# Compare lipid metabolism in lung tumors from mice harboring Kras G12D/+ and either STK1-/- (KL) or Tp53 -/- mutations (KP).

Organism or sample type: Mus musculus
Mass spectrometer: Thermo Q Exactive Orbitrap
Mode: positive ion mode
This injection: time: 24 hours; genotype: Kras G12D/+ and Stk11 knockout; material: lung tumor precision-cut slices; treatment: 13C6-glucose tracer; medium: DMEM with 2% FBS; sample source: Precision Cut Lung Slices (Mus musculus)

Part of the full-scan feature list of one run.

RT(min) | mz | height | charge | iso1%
11.93 | 1450.120 | 2.9e7 | 1 | 96
11.94 | 740.522 | 2.0e8 | 1 | 44
11.94 | 1474.121 | 1.4e7 | 1 | 90
11.95 | 692.558 | 3.3e8 | 1 | 41
11.95 | 743.532 | 5.3e7 | 1 | 38
11.95 | 832.584 | 3.7e7 | 1 | 60
11.96 | 716.522 | 1.3e8 | 1 | 42
11.96 | 719.532 | 3.0e7 | 1 | 41
11.97 | 790.537 | 3.0e7 | 1 | 50
11.97 | 724.528 | 1.2e7 | 1 | 46
11.98 | 808.584 | 3.6e8 | 1 | 51
11.99 | 811.594 | 8.2e7 | 1 | 39
11.99 | 751.600 | 3.0e7 | 1 | 43
11.99 | 749.579 | 2.2e7 | 1 | 34
12.00 | 784.584 | 3.7e8 | - | -
12.00 | 746.569 | 2.4e8 | 1 | 45
12.00 | 787.594 | 6.5e7 | 1 | 38
12.02 | 766.537 | 1.1e8 | 1 | 43
12.03 | 716.558 | 2.2e8 | 1 | 44
12.03 | 769.547 | 2.4e7 | 1 | 49
12.04 | 742.538 | 5.6e7 | 1 | 38
12.04 | 947.780 | 1.8e7 | 1 | 62
12.04 | 718.574 | 5.1e8 | 1 | 43
12.04 | 674.511 | 5.7e7 | 1 | 41
12.05 | 790.573 | 1.9e8 | 1 | 50
12.05 | 731.606 | 7.3e7 | 1 | 44
12.05 | 820.584 | 1.2e7 | 1 | 46
12.06 | 1521.155 | 1.2e7 | 1 | 69
12.07 | 1452.136 | 5.0e7 | 1 | 92
12.07 | 1524.134 | 2.5e7 | 1 | 80
12.07 | 520.508 | 1.4e7 | 1 | 41
12.07 | 1493.133 | 1.3e7 | - | -
12.07 | 1466.115 | 1.3e7 | 1 | 91
12.08 | 757.645 | 3.1e7 | 1 | 59
12.09 | 734.569 | 2.8e9 | 1 | 46
12.09 | 737.578 | 3.9e8 | 1 | 38
12.09 | 747.612 | 7.2e7 | 1 | 72
12.09 | 745.605 | 6.4e7 | - | -
12.09 | 746.608 | 6.0e7 | - | -
12.09 | 744.601 | 5.3e7 | - | -
12.09 | 743.598 | 4.3e7 | - | -
12.09 | 755.638 | 2.7e7 | 1 | 66
12.10 | 751.625 | 4.7e7 | 1 | 45
12.10 | 742.594 | 3.7e7 | - | -
12.10 | 761.659 | 2.9e7 | 1 | 38
12.11 | 1468.131 | 6.8e8 | 1 | 89
12.11 | 760.655 | 1.5e7 | - | -
12.14 | 1500.135 | 3.3e7 | 1 | 92
12.14 | 741.591 | 2.1e7 | - | -
12.15 | 1482.089 | 4.0e7 | 1 | 109
12.17 | 748.526 | 1.3e8 | 1 | 48
12.17 | 766.573 | 9.9e7 | 1 | 47
12.17 | 1526.151 | 2.9e7 | 1 | 96
12.17 | 792.589 | 1.0e8 | 1 | 56
12.18 | 1458.090 | 6.2e7 | 1 | 91
12.18 | 742.574 | 3.6e7 | 1 | 40
12.19 | 1502.150 | 4.4e7 | 1 | 93
12.20 | 724.528 | 4.5e8 | 1 | 47
12.20 | 1448.048 | 2.3e7 | 1 | 87
12.21 | 768.589 | 4.4e8 | 1 | 49
12.21 | 706.574 | 1.7e7 | 1 | 48
12.22 | 1494.147 | 1.0e8 | 1 | 94
12.22 | 1484.105 | 4.4e7 | 1 | 94
12.23 | 1528.166 | 4.9e7 | 1 | 106
12.24 | 744.589 | 8.4e7 | 1 | 51
12.24 | 700.527 | 4.5e7 | 1 | 42
12.24 | 1505.167 | 2.0e7 | 1 | 50
12.24 | 774.631 | 1.7e7 | - | -
12.24 | 774.542 | 1.4e7 | 1 | 48
12.24 | 766.603 | 1.2e7 | - | -
12.24 | 771.621 | 2.1e7 | 1 | 71
12.25 | 763.594 | 3.4e8 | 1 | 38
12.25 | 1520.162 | 1.5e8 | 1 | 101
12.25 | 1486.115 | 2.7e7 | 1 | 84
12.26 | 760.585 | 1.9e9 | 1 | 47
12.26 | 773.627 | 3.1e7 | - | -
12.26 | 775.634 | 3.0e7 | 1 | 47
12.27 | 729.553 | 2.5e7 | 1 | 37
12.27 | 818.605 | 1.2e7 | 1 | 52
12.28 | 726.543 | 1.4e8 | 1 | 46
12.28 | 1510.120 | 1.2e7 | 1 | 92
12.30 | 702.544 | 2.0e7 | 1 | 49
12.30 | 721.547 | 1.7e7 | 1 | 36
12.31 | 750.543 | 1.2e8 | 1 | 50
12.31 | 718.538 | 8.6e7 | 1 | 40
12.31 | 733.622 | 2.1e7 | 1 | 46
12.31 | 748.585 | 1.4e8 | 1 | 47
12.31 | 540.535 | 4.8e7 | 1 | 43
12.31 | 783.636 | 1.6e7 | 1 | 43
12.32 | 794.605 | 1.3e8 | 1 | 52
12.32 | 813.657 | 1.8e7 | 1 | 32
12.33 | 795.628 | 1.3e7 | 1 | 75
12.34 | 733.557 | 1.4e7 | - | -
12.35 | 834.600 | 3.7e8 | 1 | 54
12.35 | 752.559 | 5.4e7 | 1 | 49
12.35 | 803.631 | 3.2e7 | 1 | 48
12.35 | 812.654 | 3.1e7 | - | -
12.37 | 795.563 | 3.7e7 | 1 | 45
12.38 | 792.553 | 1.8e8 | 1 | 51
12.40 | 810.600 | 6.2e8 | 1 | 53
12.40 | 813.610 | 1.3e8 | 1 | 42
12.40 | 1620.194 | 1.5e7 | 1 | 96
12.40 | 751.594 | 1.2e7 | 1 | 39
12.41 | 721.581 | 1.3e7 | 1 | 46
12.42 | 789.610 | 9.5e7 | 1 | 42
12.42 | 1528.168 | 3.4e7 | 1 | 95
12.42 | 1596.193 | 1.8e7 | 1 | 93
12.43 | 1504.167 | 3.7e7 | 1 | 95
12.44 | 786.600 | 5.2e8 | 1 | 49
12.44 | 768.553 | 3.6e8 | 1 | 47
12.44 | 809.652 | 6.9e7 | 1 | 50
12.44 | 728.606 | 2.0e7 | 1 | 41
12.44 | 770.605 | 1.8e7 | 1 | 50
12.45 | 718.574 | 1.1e9 | 1 | 45
12.45 | 1436.141 | 5.3e7 | 1 | 88
12.45 | 726.599 | 1.8e7 | 1 | 48
12.45 | 1486.120 | 1.7e7 | 1 | 93
12.45 | 1452.136 | 1.5e7 | 1 | 101
12.46 | 744.553 | 8.5e7 | 1 | 45
12.48 | 1438.155 | 5.7e7 | 1 | 76
12.48 | 676.527 | 3.5e7 | 1 | 44
12.50 | 1454.150 | 1.5e7 | 1 | 89
12.51 | 720.589 | 1.3e9 | 1 | 44
12.51 | 1440.170 | 5.8e7 | 1 | 74
12.51 | 734.636 | 1.5e7 | 1 | 66
12.52 | 836.616 | 5.3e7 | 1 | 59
12.52 | 794.569 | 3.2e7 | 1 | 52
12.52 | 730.624 | 2.1e7 | 1 | 61
12.52 | 728.617 | 1.6e7 | 1 | 62
12.54 | 774.600 | 3.1e7 | 1 | 55
12.55 | 779.632 | 5.7e7 | 1 | 47
12.58 | 744.590 | 1.0e8 | 1 | 42
12.58 | 849.764 | 2.5e7 | 1 | 57
12.58 | 829.647 | 2.2e7 | 1 | 59
12.58 | 550.628 | 1.3e7 | - | -
12.58 | 632.525 | 1.2e7 | 1 | 43
12.58 | 702.543 | 2.0e8 | 1 | 43
12.58 | 794.605 | 4.6e7 | 1 | 50
12.59 | 754.564 | 2.5e7 | 1 | 45
12.61 | 608.525 | 2.0e7 | 1 | 45
12.61 | 846.754 | 1.6e7 | - | -
12.61 | 611.534 | 1.5e7 | 1 | 41
12.62 | 746.605 | 4.2e8 | 1 | 47
12.62 | 706.540 | 2.6e7 | 1 | 47
12.62 | 709.550 | 2.3e7 | 1 | 43
12.65 | 663.453 | 1.7e8 | 1 | 46
12.65 | 812.616 | 1.0e8 | 1 | 49
12.65 | 704.559 | 4.1e7 | 1 | 47
12.65 | 770.569 | 2.9e7 | 1 | 49
12.65 | 818.605 | 2.0e7 | 1 | 52
12.65 | 815.626 | 1.4e7 | 1 | 41
12.65 | 776.558 | 1.3e8 | 1 | 50
12.65 | 796.621 | 1.1e8 | 1 | 49
12.65 | 759.637 | 7.8e7 | 1 | 51
12.65 | 680.480 | 1.7e7 | 1 | 42
12.66 | 754.575 | 4.5e7 | 1 | 42
12.68 | 682.540 | 3.2e7 | 1 | 47
12.68 | 685.550 | 2.5e7 | 1 | 45
12.70 | 1525.197 | 2.3e7 | 1 | 48
12.70 | 734.605 | 1.5e7 | 1 | 45
12.71 | 762.600 | 9.1e8 | 1 | 49
12.71 | 765.610 | 2.1e8 | 1 | 39
12.71 | 775.644 | 1.4e7 | 1 | 72
12.71 | 795.712 | 1.2e7 | 1 | 27
12.71 | 773.637 | 1.2e7 | - | -
12.71 | 774.640 | 1.1e7 | - | -
12.72 | 820.621 | 2.5e7 | 1 | 54
12.72 | 1524.194 | 2.3e7 | - | -
12.72 | 1527.203 | 1.4e7 | 1 | 69
12.73 | 752.559 | 2.1e8 | 1 | 48
12.73 | 778.574 | 3.6e7 | 1 | 55
12.73 | 794.708 | 2.5e7 | - | -
12.76 | 558.509 | 5.4e7 | 1 | 36
12.76 | 561.519 | 3.3e7 | 1 | 35
12.76 | 661.550 | 2.4e7 | 1 | 39
12.76 | 658.540 | 2.3e7 | 1 | 47
12.77 | 523.472 | 1.5e8 | 1 | 35
12.77 | 526.482 | 9.0e7 | 1 | 34
12.77 | 536.515 | 2.9e7 | 1 | 38
12.77 | 728.559 | 2.7e7 | 1 | 47
12.77 | 534.509 | 2.4e7 | 1 | 50
12.77 | 538.522 | 2.3e7 | 1 | 41
12.77 | 532.502 | 1.6e7 | - | -
12.77 | 540.529 | 1.5e7 | 1 | 37
12.77 | 841.641 | 1.3e7 | 1 | 58
12.77 | 546.549 | 1.3e7 | 1 | 45
12.77 | 822.636 | 1.2e7 | 1 | 57
12.78 | 544.542 | 1.2e7 | 1 | 56
12.79 | 785.653 | 1.3e8 | 1 | 49
12.79 | 634.540 | 3.2e7 | 1 | 40
12.79 | 637.550 | 1.3e7 | 1 | 37
12.80 | 754.574 | 5.6e7 | 1 | 49
12.80 | 697.365 | 4.1e7 | 1 | 33
12.80 | 772.620 | 2.4e7 | 1 | 46
12.82 | 788.616 | 4.6e8 | 1 | 50
12.82 | 746.569 | 1.3e8 | 1 | 48
12.82 | 791.626 | 9.2e7 | 1 | 45
12.82 | 749.578 | 1.3e7 | 1 | 34
12.86 | 796.585 | 5.5e7 | 1 | 53
12.86 | 1599.277 | 1.3e7 | 1 | 99
12.86 | 838.631 | 5.1e7 | 1 | 52
12.87 | 811.668 | 1.4e9 | 1 | 53
12.88 | 1622.329 | 1.3e7 | 1 | 128
12.89 | 833.650 | 2.1e7 | - | -
12.92 | 552.497 | 8.1e7 | 1 | 33
12.92 | 761.653 | 1.5e7 | 1 | 52
12.92 | 567.498 | 1.2e7 | 1 | 31
12.93 | 549.488 | 2.1e8 | 1 | 38
12.93 | 584.525 | 1.5e8 | 1 | 38
12.93 | 587.534 | 5.7e7 | 1 | 35
12.93 | 568.566 | 1.7e7 | 1 | 43
12.94 | 972.734 | 1.8e7 | 1 | 65
12.95 | 831.694 | 1.7e7 | 1 | 55
12.97 | 773.652 | 1.4e7 | 1 | 52
12.98 | 658.540 | 2.2e8 | 1 | 44
12.98 | 661.550 | 1.8e8 | 1 | 40
12.98 | 641.514 | 2.5e7 | 1 | 44
12.98 | 644.524 | 2.1e7 | 1 | 39
12.98 | 663.495 | 1.2e7 | 1 | 42
12.99 | 616.530 | 7.3e7 | 1 | 45
12.99 | 923.780 | 5.9e7 | 1 | 55
12.99 | 920.770 | 5.7e7 | 1 | 68
12.99 | 814.631 | 4.1e7 | 1 | 45
12.99 | 787.669 | 2.7e7 | 1 | 48
12.99 | 973.795 | 1.3e7 | - | -
13.00 | 873.764 | 1.9e7 | - | -
13.04 | 799.668 | 6.0e7 | 1 | 49
13.04 | 790.691 | 1.6e7 | - | -
13.06 | 837.684 | 1.6e7 | 1 | 55
13.06 | 634.540 | 2.5e8 | 1 | 42
13.06 | 637.550 | 1.4e8 | 1 | 40
13.06 | 617.514 | 5.8e7 | 1 | 41
13.06 | 599.503 | 3.4e7 | 1 | 48
13.06 | 620.523 | 3.3e7 | 1 | 38
13.06 | 639.495 | 2.0e7 | 1 | 39
13.06 | 602.513 | 1.7e7 | 1 | 40
13.09 | 746.605 | 4.5e7 | 1 | 48
13.10 | 687.565 | 3.7e7 | 1 | 43
13.10 | 626.586 | 2.1e7 | 1 | 39
13.10 | 864.647 | 1.3e7 | 1 | 55
13.10 | 537.487 | 1.3e7 | 1 | 36
13.11 | 613.550 | 2.1e8 | 1 | 37
13.11 | 684.556 | 6.8e7 | 1 | 45
13.11 | 644.597 | 3.4e7 | 1 | 44
13.11 | 615.495 | 2.6e7 | 1 | 37
13.11 | 618.505 | 1.4e7 | 1 | 42
13.12 | 610.540 | 3.3e8 | 1 | 41
13.12 | 575.503 | 2.1e8 | 1 | 40
13.12 | 578.513 | 1.2e8 | 1 | 37
13.12 | 593.514 | 1.5e7 | 1 | 42
13.12 | 840.647 | 1.4e7 | - | -
13.18 | 748.621 | 4.7e7 | 1 | 43
13.18 | 730.574 | 2.8e7 | 1 | 47
13.18 | 690.618 | 1.6e7 | 1 | 50
13.18 | 565.566 | 1.6e7 | 1 | 41
13.18 | 817.697 | 1.4e7 | - | -
13.19 | 780.590 | 4.2e7 | 1 | 52
13.20 | 660.556 | 8.9e7 | 1 | 43
13.20 | 663.566 | 6.3e7 | 1 | 41
13.20 | 824.652 | 5.6e7 | 1 | 50
13.20 | 643.529 | 1.6e7 | 1 | 43
13.20 | 646.539 | 1.3e7 | 1 | 33
13.21 | 618.545 | 1.2e7 | 1 | 39
13.23 | 603.571 | 1.3e7 | 1 | 38
13.24 | 568.534 | 1.5e7 | 1 | 42
13.24 | 784.666 | 1.3e7 | 1 | 46
13.25 | 636.556 | 8.6e7 | 1 | 42
13.25 | 639.566 | 4.1e7 | 1 | 40
13.25 | 604.529 | 1.4e7 | 1 | 34
13.26 | 601.519 | 3.4e7 | 1 | 43
13.27 | 774.637 | 1.8e7 | 1 | 48
13.27 | 804.590 | 1.3e7 | 1 | 53
13.27 | 787.668 | 6.7e8 | 1 | 51
13.27 | 809.650 | 1.5e7 | 1 | 48
13.31 | 1600.345 | 1.8e7 | 1 | 108
13.31 | 771.637 | 1.2e7 | 1 | 51
13.35 | 813.684 | 2.0e9 | 1 | 52
13.35 | 1626.360 | 6.7e7 | 1 | 109
13.35 | 822.739 | 2.3e7 | - | -
13.39 | 835.665 | 3.1e7 | 1 | 57
13.43 | 896.769 | 5.5e7 | 1 | 62
13.43 | 627.641 | 1.8e7 | 1 | 41
13.43 | 609.630 | 1.3e7 | 1 | 45
13.44 | 899.779 | 7.7e7 | 1 | 57
13.46 | 609.617 | 1.8e7 | 1 | 54
13.46 | 569.513 | 1.7e7 | 1 | 43
13.46 | 613.630 | 1.6e7 | 1 | 43
13.47 | 551.503 | 5.0e8 | 1 | 38
13.47 | 554.513 | 3.9e8 | 1 | 36
13.47 | 586.540 | 2.3e8 | 1 | 38
13.47 | 589.550 | 1.8e8 | 1 | 37
13.47 | 566.553 | 6.9e7 | 1 | 41
13.47 | 564.546 | 6.5e7 | 1 | 51
13.47 | 562.540 | 5.2e7 | 1 | 58
13.47 | 568.560 | 4.5e7 | 1 | 37
13.47 | 576.587 | 3.8e7 | 1 | 43
13.47 | 599.584 | 3.6e7 | 1 | 45
13.47 | 601.590 | 3.4e7 | 1 | 34
13.47 | 578.593 | 3.4e7 | 1 | 32
13.47 | 574.580 | 3.4e7 | 1 | 59
13.47 | 570.566 | 2.9e7 | 1 | 47
13.47 | 560.533 | 2.8e7 | - | -
13.47 | 572.573 | 2.7e7 | - | -
13.47 | 597.577 | 2.5e7 | 1 | 59
13.47 | 603.597 | 2.4e7 | 1 | 37
13.47 | 561.536 | 2.3e7 | - | -
13.47 | 611.624 | 2.0e7 | 1 | 40
13.47 | 580.600 | 1.9e7 | 1 | 32
13.47 | 573.577 | 1.7e7 | - | -
13.47 | 605.604 | 1.6e7 | 1 | 42
13.47 | 594.505 | 1.5e7 | 1 | 36
13.47 | 572.524 | 1.5e7 | 1 | 35
13.47 | 607.610 | 1.3e7 | - | -
13.47 | 595.570 | 1.3e7 | - | -
13.47 | 559.530 | 1.3e7 | - | -
13.47 | 558.526 | 1.3e7 | - | -
13.47 | 591.495 | 1.7e7 | 1 | 42
13.47 | 824.652 | 1.2e7 | 1 | 54
13.49 | 816.647 | 1.4e7 | 1 | 55
13.50 | 509.492 | 3.2e7 | 1 | 34
13.50 | 527.503 | 2.4e7 | 1 | 35
13.50 | 544.530 | 1.5e7 | 1 | 37
13.51 | 725.396 | 4.3e7 | 1 | 31
13.54 | 620.597 | 1.8e7 | 1 | 45
13.54 | 974.750 | 2.1e7 | 1 | 60
13.54 | 602.586 | 1.5e7 | 1 | 29
13.55 | 839.699 | 6.3e7 | 1 | 58
13.58 | 949.795 | 2.3e7 | 1 | 69
13.59 | 642.545 | 2.0e8 | 1 | 44
13.59 | 625.519 | 4.9e7 | 1 | 41
13.59 | 647.500 | 1.2e7 | 1 | 51
13.61 | 612.556 | 1.7e8 | 1 | 41
13.61 | 615.566 | 1.2e8 | 1 | 36
13.61 | 789.684 | 9.8e7 | 1 | 56
13.61 | 668.594 | 2.6e7 | 1 | 46
13.61 | 793.697 | 1.3e7 | 1 | 43
13.61 | 617.511 | 1.2e7 | 1 | 45
13.62 | 646.612 | 2.2e8 | 1 | 46
13.62 | 577.519 | 1.8e8 | 1 | 41
13.62 | 628.602 | 1.6e8 | 1 | 47
13.62 | 580.529 | 1.2e8 | 1 | 36
13.64 | 665.581 | 1.5e7 | 1 | 43
13.64 | 842.662 | 1.5e7 | 1 | 56
13.65 | 570.545 | 1.7e7 | 1 | 36
13.66 | 535.508 | 2.1e7 | 1 | 33
13.66 | 553.519 | 1.6e7 | 1 | 35
13.67 | 815.699 | 3.6e8 | 1 | 56
13.67 | 819.713 | 1.9e7 | 1 | 47
13.68 | 801.684 | 1.5e8 | 1 | 52
13.69 | 818.710 | 1.9e7 | - | -
13.70 | 686.571 | 5.6e7 | 1 | 44
13.70 | 689.581 | 1.3e7 | 1 | 42
13.70 | 837.681 | 1.3e7 | 1 | 53
13.71 | 618.545 | 2.0e8 | 1 | 44
13.71 | 601.519 | 1.0e8 | 1 | 44
13.72 | 644.561 | 7.3e8 | 1 | 45
13.72 | 627.534 | 2.1e8 | 1 | 44
13.72 | 609.524 | 2.3e7 | 1 | 45
13.73 | 649.516 | 6.7e7 | 1 | 48
13.73 | 655.602 | 1.7e7 | - | -
13.75 | 666.639 | 1.5e7 | 1 | 45
13.76 | 740.676 | 4.6e7 | 1 | 48
13.76 | 827.699 | 2.0e7 | - | -
13.77 | 946.785 | 1.7e7 | 1 | 68
13.79 | 594.545 | 1.9e7 | 1 | 38
13.82 | 662.571 | 1.2e8 | 1 | 44
13.82 | 875.780 | 9.6e7 | 1 | 56
13.82 | 873.773 | 5.2e7 | 1 | 35
13.82 | 645.546 | 2.3e7 | 1 | 43
13.82 | 665.581 | 2.2e7 | 1 | 38
13.82 | 892.678 | 1.4e7 | 1 | 55
13.82 | 667.527 | 1.3e7 | 1 | 43
13.84 | 620.561 | 2.4e8 | 1 | 42
13.84 | 603.535 | 1.6e8 | 1 | 43
13.84 | 872.770 | 8.3e7 | - | -
13.84 | 625.516 | 4.0e7 | 1 | 38
13.84 | 868.679 | 1.2e7 | 1 | 60
13.85 | 585.524 | 1.7e7 | 1 | 42
13.85 | 670.576 | 1.3e7 | - | -
13.88 | 638.572 | 7.6e7 | 1 | 40
13.88 | 641.582 | 2.7e7 | 1 | 36
13.88 | 606.544 | 1.6e7 | 1 | 37
13.91 | 799.749 | 1.4e7 | 1 | 53
13.92 | 596.561 | 4.7e7 | 1 | 41
13.92 | 579.535 | 2.4e7 | 1 | 37
13.92 | 561.524 | 2.0e7 | 1 | 38
13.93 | 648.628 | 8.6e7 | 1 | 46
13.95 | 688.587 | 1.3e7 | 1 | 52
13.96 | 878.816 | 1.5e7 | 1 | 64
13.96 | 593.598 | 1.2e7 | 1 | 45
13.97 | 812.698 | 4.2e7 | 1 | 47
13.97 | 651.532 | 2.2e7 | 1 | 45
13.97 | 881.826 | 1.9e7 | 1 | 53
13.97 | 794.687 | 1.2e7 | 1 | 54
13.98 | 629.550 | 6.5e7 | 1 | 45
13.99 | 646.577 | 1.7e8 | 1 | 46
14.01 | 803.701 | 1.7e7 | 1 | 51
14.01 | 631.603 | 1.6e7 | 1 | 45
14.05 | 831.752 | 1.4e7 | 1 | 56
14.06 | 815.700 | 1.4e9 | 1 | 53
